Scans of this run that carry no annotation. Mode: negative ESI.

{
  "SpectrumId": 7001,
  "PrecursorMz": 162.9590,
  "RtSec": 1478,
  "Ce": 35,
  "peakList": {"162.959": 166, "140.977": 400, "122.966": 698, "56.995": 999}
}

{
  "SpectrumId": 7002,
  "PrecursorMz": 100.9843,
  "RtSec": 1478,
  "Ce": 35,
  "peakList": {"60.992": 360, "58.029": 52, "56.995": 999}
}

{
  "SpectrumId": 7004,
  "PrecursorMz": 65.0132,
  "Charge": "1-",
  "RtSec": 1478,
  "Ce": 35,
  "peakList": {"65.013": 999, "64.005": 42}
}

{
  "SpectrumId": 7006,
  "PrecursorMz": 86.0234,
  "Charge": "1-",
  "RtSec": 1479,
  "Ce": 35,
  "peakList": {"86.023": 999, "80.070": 11, "68.013": 38, "59.013": 27, "58.029": 31, "57.992": 37}
}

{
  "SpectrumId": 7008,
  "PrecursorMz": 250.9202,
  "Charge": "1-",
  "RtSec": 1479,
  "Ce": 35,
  "peakList": {"246.930": 111, "206.949": 150, "188.939": 365, "156.942": 47, "140.964": 75, "75.993": 94, "74.993": 999, "56.995": 41}
}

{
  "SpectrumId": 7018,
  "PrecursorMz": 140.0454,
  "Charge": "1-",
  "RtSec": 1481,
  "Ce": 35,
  "peakList": {"140.046": 139, "98.035": 70, "98.024": 63, "97.040": 58, "83.024": 219, "82.040": 472, "74.993": 999}
}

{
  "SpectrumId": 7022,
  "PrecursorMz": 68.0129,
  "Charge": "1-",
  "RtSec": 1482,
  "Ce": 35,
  "peakList": {"68.013": 999, "65.997": 26, "50.002": 364}
}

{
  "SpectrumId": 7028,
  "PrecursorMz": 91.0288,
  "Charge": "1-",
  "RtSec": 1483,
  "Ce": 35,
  "peakList": {"91.029": 999, "74.990": 57, "65.013": 26, "64.018": 46, "50.002": 266}
}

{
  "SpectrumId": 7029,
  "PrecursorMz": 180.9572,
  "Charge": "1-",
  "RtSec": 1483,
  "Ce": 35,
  "peakList": {"180.957": 52, "158.975": 143, "140.965": 477, "74.993": 999}
}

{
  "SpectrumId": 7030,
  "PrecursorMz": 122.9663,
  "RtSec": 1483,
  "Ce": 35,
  "peakList": {"122.966": 128, "81.044": 102, "65.013": 88, "59.984": 353, "56.995": 999}
}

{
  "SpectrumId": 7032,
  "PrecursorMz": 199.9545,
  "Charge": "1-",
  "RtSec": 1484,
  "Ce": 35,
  "peakList": {"173.082": 73, "173.046": 282, "159.031": 61, "158.035": 78, "157.051": 50, "146.035": 202, "130.040": 96, "120.971": 49, "120.019": 50, "119.024": 66, "106.040": 68, "95.024": 80, "94.992": 105, "93.990": 999, "91.029": 87, "80.916": 372, "65.997": 103, "65.013": 136}
}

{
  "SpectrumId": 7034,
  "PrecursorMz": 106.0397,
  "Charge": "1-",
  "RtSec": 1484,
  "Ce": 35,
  "peakList": {"106.040": 999, "79.029": 14, "65.997": 29, "65.013": 147, "64.018": 95}
}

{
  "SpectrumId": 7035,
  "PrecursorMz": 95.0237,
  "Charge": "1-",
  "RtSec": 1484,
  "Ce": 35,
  "peakList": {"95.024": 471, "78.918": 161, "76.969": 999, "68.013": 373, "67.029": 63, "50.002": 50}
}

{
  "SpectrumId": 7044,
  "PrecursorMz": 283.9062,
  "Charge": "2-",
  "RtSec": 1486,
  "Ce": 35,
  "peakList": {"400.868": 293, "378.873": 60, "352.894": 44, "312.914": 70, "294.904": 116, "283.910": 60, "272.922": 161, "250.940": 59, "246.930": 192, "243.919": 136, "228.931": 386, "206.949": 443, "188.939": 999, "162.959": 45, "158.975": 137, "140.965": 391, "74.993": 145, "56.995": 52}
}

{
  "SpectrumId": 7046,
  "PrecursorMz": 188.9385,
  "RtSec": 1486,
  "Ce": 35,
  "peakList": {"188.939": 999, "162.959": 52, "59.984": 112, "56.995": 861}
}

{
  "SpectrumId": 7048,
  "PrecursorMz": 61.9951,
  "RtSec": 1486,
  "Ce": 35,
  "peakList": {"61.995": 971, "61.987": 999, "60.992": 12}
}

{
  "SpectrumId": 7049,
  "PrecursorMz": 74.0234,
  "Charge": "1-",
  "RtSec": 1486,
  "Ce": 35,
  "peakList": {"74.023": 999, "59.984": 108, "57.992": 937}
}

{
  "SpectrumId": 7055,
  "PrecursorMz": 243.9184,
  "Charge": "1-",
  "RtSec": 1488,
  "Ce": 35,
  "peakList": {"243.919": 71, "215.037": 66, "206.949": 522, "188.939": 999, "162.959": 73, "56.995": 255}
}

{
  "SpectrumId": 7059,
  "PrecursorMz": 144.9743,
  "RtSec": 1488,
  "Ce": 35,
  "peakList": {"118.040": 766, "104.024": 83, "100.985": 186, "77.013": 127, "75.096": 92, "74.043": 96, "65.013": 97, "62.064": 93, "60.992": 90, "56.995": 999}
}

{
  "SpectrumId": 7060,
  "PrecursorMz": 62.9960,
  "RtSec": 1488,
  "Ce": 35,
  "peakList": {"62.996": 999}
}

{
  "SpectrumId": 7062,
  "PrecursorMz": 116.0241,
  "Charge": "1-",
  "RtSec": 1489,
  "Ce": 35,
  "peakList": {"116.024": 999, "90.009": 96, "89.013": 979, "75.993": 42, "74.024": 177, "73.028": 39, "65.013": 291, "58.029": 66}
}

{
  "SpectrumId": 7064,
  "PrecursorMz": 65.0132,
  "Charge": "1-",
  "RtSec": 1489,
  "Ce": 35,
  "peakList": {"65.013": 999, "64.005": 44}
}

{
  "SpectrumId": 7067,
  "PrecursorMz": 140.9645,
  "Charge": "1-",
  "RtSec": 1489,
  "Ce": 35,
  "peakList": {"74.993": 999}
}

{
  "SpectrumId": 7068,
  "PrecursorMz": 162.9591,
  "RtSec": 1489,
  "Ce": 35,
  "peakList": {"162.959": 158, "140.977": 388, "122.966": 696, "56.995": 999}
}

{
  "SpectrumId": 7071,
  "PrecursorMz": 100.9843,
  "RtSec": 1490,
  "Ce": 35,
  "peakList": {"72.044": 52, "66.897": 85, "60.992": 426, "58.029": 60, "56.995": 999}
}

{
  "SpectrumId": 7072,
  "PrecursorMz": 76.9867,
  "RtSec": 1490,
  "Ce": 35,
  "peakList": {"76.987": 62, "59.984": 999}
}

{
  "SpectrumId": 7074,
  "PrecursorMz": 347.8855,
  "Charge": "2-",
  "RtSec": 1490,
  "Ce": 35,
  "peakList": {"506.832": 115, "400.868": 764, "356.904": 55, "347.886": 136, "312.914": 307, "294.903": 626, "206.949": 316, "188.939": 999, "162.959": 40, "56.995": 101}
}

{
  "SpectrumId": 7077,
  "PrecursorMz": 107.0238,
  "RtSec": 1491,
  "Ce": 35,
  "peakList": {"107.024": 224, "65.997": 428, "65.013": 999, "64.005": 122}
}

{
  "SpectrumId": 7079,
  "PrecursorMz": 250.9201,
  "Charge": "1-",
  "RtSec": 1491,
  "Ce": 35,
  "peakList": {"246.930": 98, "206.949": 166, "188.939": 369, "140.965": 81, "75.993": 85, "74.993": 999}
}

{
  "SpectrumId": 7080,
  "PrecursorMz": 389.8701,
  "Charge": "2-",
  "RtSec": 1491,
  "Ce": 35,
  "peakList": {"506.832": 76, "484.838": 93, "400.867": 827, "398.876": 72, "396.883": 69, "389.871": 999, "378.873": 424, "376.881": 71, "356.904": 191, "352.894": 273, "334.896": 976, "312.914": 444, "294.903": 896, "247.931": 61, "246.930": 660, "206.949": 306, "188.939": 727, "140.964": 185}
}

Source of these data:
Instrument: Q Exactive
Preparation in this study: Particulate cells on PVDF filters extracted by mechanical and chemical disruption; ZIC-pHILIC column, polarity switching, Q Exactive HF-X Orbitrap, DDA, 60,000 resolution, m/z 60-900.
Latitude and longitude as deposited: 48.15 N, 123.01 W
Setting: Puget Sound seawater, 8 m depth, summer
Material: marine particulate matter on filter
Time: 24 hours
Treatment: 13C7,15N-labelled homarine
Method: HILIC negative mode DDA
Dose: 90 nM
Study: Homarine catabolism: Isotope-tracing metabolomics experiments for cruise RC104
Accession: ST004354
